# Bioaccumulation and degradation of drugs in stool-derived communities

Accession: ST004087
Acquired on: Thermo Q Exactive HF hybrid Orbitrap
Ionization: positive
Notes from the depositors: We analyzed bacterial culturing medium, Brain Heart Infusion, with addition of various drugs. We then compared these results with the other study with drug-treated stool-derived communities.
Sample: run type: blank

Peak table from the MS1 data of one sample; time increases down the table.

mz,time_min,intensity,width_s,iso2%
178.036,2.30,5.0e4,8,-
198.236,2.30,4.4e4,18,-
156.102,2.30,4.2e4,5,-
185.165,2.30,4.1e4,12,-
85.133,2.30,4.1e4,3,-
142.050,2.30,3.2e4,2,-
360.180,2.30,2.7e4,4,-
169.105,2.31,2.3e5,2,-
213.118,2.31,1.7e5,2,-
112.112,2.31,1.2e5,6,-
261.918,2.31,3.8e4,3,-
239.149,2.31,3.5e4,4,-
314.850,2.31,5.3e4,10,-
295.871,2.31,5.3e4,8,-
232.027,2.31,3.9e4,2,-
142.948,2.31,3.8e4,3,-
216.096,2.32,1.2e5,4,-
196.097,2.32,5.9e4,4,-
263.025,2.32,5.5e4,2,-
316.891,2.32,4.7e4,6,-
356.280,2.32,4.2e4,3,-
96.922,2.32,2.9e4,2,-
101.116,2.32,2.8e4,4,-
214.074,2.33,9.1e4,11,-
196.120,2.33,8.2e4,6,-
147.636,2.33,6.0e4,4,-
536.165,2.33,5.4e4,46,-
81.045,2.33,4.6e4,8,-
322.883,2.33,4.5e4,4,-
273.053,2.33,3.9e4,8,-
159.149,2.33,3.6e4,2,-
146.118,2.33,3.6e4,5,-
372.978,2.33,3.5e4,2,-
390.704,2.34,1.6e5,5,-
198.177,2.34,1.4e5,3,-
226.155,2.34,1.1e5,2,-
132.108,2.34,1.0e5,10,-
212.103,2.34,4.6e4,8,-
79.990,2.34,4.0e4,3,-
252.181,2.34,3.8e4,2,-
